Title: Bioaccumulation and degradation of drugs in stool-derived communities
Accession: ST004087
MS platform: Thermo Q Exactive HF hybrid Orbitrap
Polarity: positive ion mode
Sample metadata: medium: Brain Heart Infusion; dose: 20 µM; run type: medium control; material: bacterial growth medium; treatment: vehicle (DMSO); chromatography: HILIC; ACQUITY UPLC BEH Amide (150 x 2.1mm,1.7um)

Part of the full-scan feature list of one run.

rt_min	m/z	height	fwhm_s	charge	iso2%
2.20	419.190	6.7e5	2	-	-
2.20	210.135	6.6e5	2	-	-
2.20	170.092	6.1e5	2	-	-
2.20	349.176	5.3e5	3	-	-
2.20	240.123	5.2e5	3	-	-
2.20	519.292	4.7e5	2	-	-
2.20	228.069	4.7e5	2	-	-
2.20	62.036	4.6e5	3	-	-
2.20	477.271	4.3e5	3	-	-
2.20	321.144	4.3e5	3	-	-
2.20	401.276	4.1e5	4	-	-
2.20	415.219	3.5e5	4	-	-
2.21	229.064	3.9e6	2	1	-
2.21	455.262	3.3e6	2	-	-
2.21	115.087	3.2e6	2	-	-
2.21	251.114	3.2e6	2	-	-
2.21	185.128	2.2e6	3	1	-
2.21	239.139	1.9e6	3	1	-
2.21	258.109	1.6e6	2	-	-
2.21	376.160	1.6e6	2	-	-
2.21	271.165	1.3e6	2	-	-
2.21	461.333	1.2e6	2	1	-
2.21	335.146	1.2e6	2	-	-
2.21	181.097	1.2e6	4	-	-
2.21	236.176	1.2e6	2	-	-
2.21	268.104	1.0e6	3	-	-
2.21	346.234	9.6e5	3	1	-
2.21	428.250	9.3e5	2	-	-
2.21	547.298	8.7e5	3	1	-
2.21	182.081	8.2e5	3	-	-
2.21	355.161	8.1e5	2	-	-
2.21	358.209	7.3e5	2	-	-
2.21	302.171	7.2e5	3	-	-
2.21	259.129	6.7e5	4	-	-
2.21	441.223	6.6e5	5	-	-
2.21	185.092	6.5e5	2	-	-
2.21	99.301	6.3e5	3	-	-
2.21	145.134	6.1e5	2	-	-
2.21	241.155	5.9e5	4	-	-
2.21	351.202	5.9e5	3	-	-
2.21	379.197	5.8e5	3	-	-
2.21	123.055	4.7e5	4	-	-
2.21	317.171	4.4e5	2	-	-
2.21	414.187	4.1e5	4	-	-
2.21	99.303	4.0e5	3	-	-
2.21	228.134	3.8e5	4	-	-
2.21	135.030	3.8e5	2	-	-
2.21	484.277	3.5e5	2	-	-
2.21	314.207	3.4e5	2	-	-
2.21	337.142	3.3e5	2	-	-
2.21	332.182	3.1e5	6	-	-
2.21	298.115	3.1e5	2	-	-
2.21	339.167	3.1e5	3	-	-
2.21	404.133	2.3e6	2	-	-
2.21	358.143	1.8e6	4	1	-
2.21	604.345	1.6e6	3	1	-
2.21	240.171	1.5e6	2	-	-
2.21	209.128	1.3e6	3	-	-
2.21	225.087	1.2e6	2	-	-
2.21	88.076	1.2e6	3	-	-
2.21	140.082	1.0e6	2	-	-
2.21	258.134	6.1e5	3	-	-
2.21	172.956	5.8e5	3	-	-
2.21	350.208	5.1e5	3	-	-
2.21	362.705	4.2e5	3	-	-
2.21	286.176	3.9e5	5	-	-
2.21	720.381	3.8e5	2	-	-
2.21	190.107	3.8e5	4	-	-
2.21	458.261	3.6e5	1	-	-
2.22	689.435	2.4e6	3	1	11
2.22	235.075	1.7e6	3	-	-
2.22	225.123	1.3e6	3	-	-
2.22	484.313	8.5e5	2	-	-
2.22	232.168	7.4e5	4	-	-
2.22	429.235	7.2e5	2	-	-
2.22	232.129	5.8e5	3	-	-
2.22	199.108	4.6e5	3	-	-
2.22	189.123	4.4e5	3	-	-
2.22	236.059	4.3e5	3	-	-
2.22	483.287	4.2e5	3	-	-
2.22	183.076	4.0e5	3	-	-
2.22	132.572	4.0e5	2	-	-
2.22	275.124	3.4e5	2	-	-
2.23	233.103	2.4e6	2	-	-
2.23	344.182	2.4e6	2	1	-
2.23	345.221	1.6e6	2	2	-
2.23	203.129	8.7e5	2	-	-
2.23	193.097	6.0e5	2	-	-
2.23	653.339	5.8e5	2	-	-
2.23	303.211	4.8e5	3	-	-
2.23	250.119	4.5e5	4	-	-
2.23	291.134	4.0e5	2	-	-
2.23	343.188	3.1e6	2	1	12
2.23	338.182	2.2e6	2	1	-
2.23	419.232	1.7e6	2	1	-
2.23	317.182	8.8e5	4	-	-
2.23	228.123	5.9e5	2	-	-
2.23	257.150	4.6e5	4	-	-
2.24	713.067	2.3e6	2	-	-
2.24	711.070	2.3e6	2	-	-
2.24	715.064	1.8e6	3	-	-
2.24	709.073	1.1e6	2	-	-
2.24	329.150	9.9e5	2	-	-
2.24	474.235	8.8e5	2	1	-
2.24	226.118	4.9e5	4	-	-
2.24	719.057	4.8e5	2	-	-
2.24	446.054	3.5e5	2	-	-
2.24	499.057	3.5e5	2	-	-
2.24	444.057	3.2e5	2	-	-
2.25	717.061	1.2e6	2	-	-
2.25	229.083	6.1e5	2	-	-
2.25	334.140	5.4e5	2	-	-
2.25	63.790	5.1e5	2	-	-
2.25	162.076	4.8e5	4	-	-
2.25	171.113	4.6e5	4	-	-
2.25	338.050	3.7e5	2	-	-
2.25	295.165	4.2e6	3	1	-
2.25	132.066	2.3e6	2	-	-
2.25	247.108	1.8e6	2	-	-
2.25	146.081	1.3e6	3	-	-
2.25	279.098	1.1e6	2	-	-
2.25	136.076	3.5e5	5	-	-
2.26	160.108	2.1e6	2	-	-
2.26	157.108	1.3e6	2	-	-
2.26	375.191	9.6e5	2	-	-
2.26	185.056	9.4e5	2	-	-
2.26	332.127	5.9e5	2	-	-
2.26	213.087	3.9e5	1	-	-
2.27	273.192	2.4e6	2	-	-
2.27	199.071	1.7e6	2	-	-
2.27	490.276	1.6e6	3	-	-
2.27	84.912	1.4e6	3	-	-
2.27	63.790	1.4e6	2	-	-
2.27	195.106	1.2e6	2	-	-
2.27	159.124	1.0e6	2	-	-
2.27	235.144	8.9e5	2	-	-
2.27	288.156	8.8e5	2	-	-
2.27	63.791	7.9e5	2	-	-
2.27	371.193	7.3e5	2	-	-
2.27	194.129	6.4e5	2	-	-
2.27	86.909	5.8e5	2	-	-
2.27	496.276	5.6e5	3	-	-
2.27	167.118	5.1e5	2	-	-
2.27	237.135	4.6e5	2	-	-
2.27	493.229	4.3e5	1	-	-
2.27	141.102	4.0e6	2	-	-
2.27	242.186	3.8e6	2	-	-
2.27	260.143	3.6e6	2	-	-
2.27	216.098	3.6e6	3	-	-
2.27	227.139	3.2e6	3	-	-
2.27	408.224	3.0e6	2	-	-
2.27	210.101	2.0e6	2	-	-
2.27	287.171	1.8e6	2	-	-
2.27	196.097	1.6e6	3	-	-
2.27	217.118	1.1e6	2	-	-
2.27	427.207	1.0e6	2	-	-
2.27	336.192	9.1e5	7	-	-
2.27	189.113	8.6e5	2	-	-
2.27	417.216	7.6e5	4	-	-
2.27	321.156	7.3e5	2	-	-
2.27	110.072	6.6e5	2	-	-
2.27	201.123	6.1e5	1	-	-
2.27	698.388	5.4e5	1	-	-
2.27	329.005	5.2e5	23	-	-
2.27	181.109	5.1e5	2	-	-
2.27	445.302	4.0e5	3	-	-
2.28	84.081	3.8e6	2	-	-
2.28	477.237	1.7e6	2	-	-
2.28	332.218	1.5e6	3	-	-
2.28	215.139	1.5e6	2	-	-
2.28	213.160	8.6e5	4	-	-
2.29	146.060	4.4e6	2	-	-
2.29	144.081	3.6e6	2	-	-
2.29	409.187	3.4e6	2	-	-
2.29	159.092	3.0e6	2	-	-
2.29	553.334	2.8e6	3	1	-
2.29	591.290	2.8e6	2	-	-
2.29	269.126	2.5e6	2	-	-
2.29	132.081	2.4e6	2	-	-
2.29	145.108	2.1e6	2	-	-
2.29	206.094	2.0e6	2	-	-
2.29	96.310	1.5e6	2	-	-
2.29	370.174	1.4e6	2	-	-
2.29	96.312	1.0e6	2	-	-
2.29	272.161	9.5e5	3	-	-
2.29	712.414	8.7e5	2	-	-
2.29	91.055	2.7e6	2	-	-
2.29	315.181	2.6e6	2	-	-
2.29	166.687	1.9e6	2	-	-
2.29	165.488	1.9e6	2	-	-
2.29	93.070	1.5e6	2	-	-
2.29	190.086	1.5e6	2	-	-
2.29	121.078	1.5e6	2	-	-
2.29	77.039	1.4e6	2	-	-
2.29	207.113	1.4e6	2	-	-
2.29	301.095	1.2e6	5	-	-
2.29	107.071	9.8e5	9	-	-
2.29	354.941	8.7e5	2	-	-
2.29	240.145	8.6e5	2	-	-
2.29	119.073	7.7e5	2	-	-
2.29	537.154	6.6e5	2	-	-
2.29	102.047	6.0e5	2	-	-
2.29	121.065	5.7e5	2	-	-
2.30	112.896	3.9e6	3	-	-
2.30	282.049	3.3e6	3	-	-
2.30	353.137	1.4e6	2	-	-
2.30	146.165	1.3e6	4	-	-
2.30	244.093	1.2e6	3	-	-
2.30	297.132	4.6e5	2	-	-
2.30	325.959	3.9e6	2	-	-
2.30	130.065	1.9e6	3	-	-
2.30	399.260	1.9e6	5	-	-
2.30	112.051	1.3e6	3	-	-
2.30	158.118	9.9e5	4	-	-
2.30	114.893	8.9e5	3	-	-
2.30	234.125	4.1e5	3	-	-
2.31	433.245	2.6e6	3	-	-
2.31	409.921	2.5e6	2	-	-
2.31	411.049	2.1e6	1	-	-
2.31	252.046	2.1e6	3	-	-
2.31	100.076	2.0e6	3	-	-
2.31	124.923	1.9e6	2	-	-
2.31	437.216	1.5e6	4	-	-
2.31	471.201	1.4e6	3	-	-
2.31	404.135	1.3e6	4	-	-
2.31	331.117	1.3e6	2	-	-
2.32	206.886	2.9e6	2	-	-
2.32	201.089	1.7e6	3	-	-
2.32	114.091	1.6e6	7	-	-
2.32	302.150	1.3e6	3	-	-
2.32	249.127	1.1e6	2	-	-
2.32	117.102	8.8e5	2	-	-
2.32	79.990	7.8e5	3	-	-
2.32	208.884	7.6e5	2	-	-
2.32	377.064	4.2e6	2	-	-
2.32	375.936	3.9e6	2	-	-
2.32	377.934	1.7e6	2	-	-
2.32	461.025	1.5e6	2	-	-
2.32	465.175	1.5e6	2	-	-
2.32	459.898	1.4e6	2	-	-
2.32	427.219	1.4e6	2	-	-
2.32	345.184	1.2e6	3	-	-
2.32	292.845	1.1e6	2	-	-
2.32	544.987	1.1e6	2	-	-
2.32	562.264	7.2e5	2	-	-
2.32	525.311	5.7e5	3	-	-
2.32	281.946	5.6e5	2	-	-
2.33	265.112	3.3e6	3	-	-
2.33	132.528	2.3e6	2	-	-
2.33	131.678	2.2e6	2	-	-
2.33	87.094	1.6e6	2	-	-
2.33	195.161	1.4e6	3	-	-
2.33	431.232	1.0e6	4	-	-
2.33	543.859	8.1e5	2	-	-
2.34	209.128	3.1e6	2	-	-
2.34	173.129	2.5e6	2	-	-
2.34	242.161	1.7e6	2	-	-
2.34	226.130	1.2e6	2	-	-
2.34	469.188	9.3e5	3	-	-
2.34	441.234	7.6e5	3	-	-
2.34	488.096	6.1e5	2	-	-
2.34	524.308	1.6e6	4	-	-
2.34	305.067	1.6e6	3	-	-
2.35	295.165	2.4e6	4	-	-
2.35	300.042	1.4e6	2	-	-
2.35	618.259	1.3e6	2	-	-
2.35	359.229	1.0e6	2	-	-
2.35	548.306	6.9e5	2	-	-
2.35	141.001	5.1e5	2	-	-
2.35	182.985	4.9e5	3	-	-
2.35	656.215	4.9e5	2	-	-
2.35	245.186	4.3e5	2	-	-
2.35	607.726	4.0e5	2	-	-
2.35	279.159	3.3e5	3	-	-
2.36	330.166	3.7e6	5	-	-
2.36	203.223	3.6e6	3	1	-
2.36	196.097	1.8e6	3	-	-
2.36	711.361	1.7e6	2	2	-
2.36	550.793	1.6e6	2	2	-
2.36	360.192	1.2e6	2	-	-
2.36	230.152	1.1e6	3	-	-
2.36	569.770	9.7e5	2	2	-
2.36	562.290	7.3e5	2	-	-
2.36	327.143	5.5e5	2	-	-
2.36	669.299	5.2e5	2	-	-
2.37	132.131	3.3e6	2	-	-
2.37	233.044	2.2e6	2	-	-
2.37	588.351	1.2e6	2	-	-
2.37	631.345	1.1e6	2	-	-
2.37	384.190	6.1e5	2	-	-
2.37	213.123	5.9e5	2	-	-
2.37	626.307	5.0e5	2	-	-
2.37	333.121	4.0e5	2	-	-
2.37	144.102	3.5e6	2	-	-
2.37	182.081	2.7e6	2	-	-
2.37	86.100	2.5e6	2	-	-
2.37	212.139	2.2e6	2	-	-
2.37	86.082	2.2e6	2	-	-
2.37	356.158	1.9e6	2	-	-
2.37	368.122	1.5e6	3	-	-
2.37	270.156	1.5e6	3	-	-
2.37	160.097	1.5e6	2	-	-
2.37	132.115	1.4e6	4	-	-
2.37	239.114	1.0e6	2	-	-
2.37	102.092	7.5e5	2	-	-
2.37	286.140	6.8e5	2	-	-
2.37	463.255	5.4e5	2	-	-
2.38	322.176	4.2e6	2	1	-
2.38	132.110	4.2e6	2	-	-
2.38	132.092	3.3e6	1	-	-
2.38	360.132	3.1e6	2	-	-
2.38	839.449	2.2e6	1	-	-
2.38	86.094	2.0e6	2	-	-
2.38	461.261	1.8e6	3	-	-
2.38	358.120	1.8e6	2	-	-
2.38	86.094	1.7e6	2	-	-
2.38	547.297	1.4e6	2	-	-
2.38	227.152	1.1e6	2	-	-
2.38	86.092	1.1e6	2	-	-
2.38	366.202	8.0e5	3	-	-
2.38	689.435	6.7e5	2	-	-
2.38	751.366	6.3e5	1	-	-
2.38	425.275	5.7e5	3	-	-
2.38	115.075	5.4e5	2	-	-
2.38	200.164	4.8e5	2	-	-
2.39	326.207	3.7e6	4	-	-
2.39	275.171	3.4e6	2	-	-
2.39	329.182	3.4e6	2	-	-
2.39	320.163	3.4e6	2	-	-
2.39	346.234	2.7e6	3	-	-
2.39	318.202	2.3e6	3	-	-
2.39	132.113	2.2e6	1	-	-
2.39	104.071	1.7e6	3	-	-
2.39	617.329	1.7e6	1	-	-
2.39	591.253	1.3e6	2	-	-
2.39	553.298	2.9e6	3	-	-
2.39	821.440	2.3e6	3	-	-
2.40	118.449	3.5e6	2	-	-
2.40	117.725	3.0e6	2	-	-
2.40	443.286	3.1e6	2	-	-
2.40	257.147	2.7e6	3	-	-
2.40	236.162	1.2e6	2	-	-
2.41	281.150	2.0e6	3	-	-
2.41	527.319	1.1e6	2	-	-
2.42	62.061	3.3e6	2	-	-
2.42	70.066	2.2e6	2	-	-
2.42	140.068	1.8e6	3	-	-
2.42	417.270	1.2e6	2	-	-
2.42	97.076	1.1e6	2	-	-
2.42	326.148	3.4e6	2	-	-
2.42	292.166	3.3e6	2	-	-
2.42	673.296	2.1e6	3	-	-
2.42	614.306	1.8e6	4	-	-
2.42	300.192	1.7e6	2	-	-
2.42	64.038	1.0e6	2	-	-
2.43	208.181	4.4e6	2	-	-
2.43	635.340	4.2e6	3	1	-
2.43	600.246	3.0e6	2	-	-
2.43	805.391	1.7e6	2	-	-
2.43	243.109	1.7e6	4	-	-
2.43	389.240	1.5e6	2	-	-
2.43	419.727	1.4e6	2	-	-
2.43	284.197	1.2e6	2	-	-
2.43	366.203	8.0e5	2	-	-
2.44	747.338	2.8e6	2	1	-
2.44	276.134	2.6e6	2	-	-
2.44	224.139	2.3e6	2	-	-
2.44	518.264	1.7e6	2	-	-
2.44	510.329	1.5e6	2	-	-
2.44	383.229	1.2e6	2	-	-
2.44	814.455	1.0e6	2	-	-
2.44	486.293	9.3e5	2	-	-
2.44	145.097	9.2e5	2	-	-
2.44	371.229	7.4e5	2	-	-
2.44	371.193	7.4e5	2	-	-
2.44	231.170	6.2e5	4	-	-
2.45	102.055	4.2e6	2	-	-
2.45	151.058	2.9e6	2	-	-
2.45	553.334	2.1e6	4	-	-
2.45	242.114	1.9e6	2	-	-
2.45	417.213	1.8e6	2	1	-
2.45	141.082	1.7e6	2	-	-
2.45	146.081	1.6e6	2	-	-
2.45	554.333	1.4e6	2	-	-
2.45	254.161	1.3e6	3	-	-
2.45	87.027	1.2e6	2	-	-
2.45	357.177	1.1e6	4	-	-
2.45	450.245	1.1e6	3	-	-
2.45	610.355	1.0e6	2	-	-
2.45	401.287	1.0e6	4	-	-
2.45	157.102	9.7e5	2	-	-
2.45	151.055	8.8e5	2	-	-
2.45	106.049	7.8e5	2	-	-
2.45	473.297	5.9e5	2	-	-
2.45	403.255	4.3e5	3	-	-
2.45	195.161	2.7e6	2	-	-
2.45	796.364	2.0e6	2	1	-
2.45	306.147	1.7e6	2	-	-
2.45	429.271	1.4e6	3	-	-
2.45	221.092	1.2e6	2	-	-
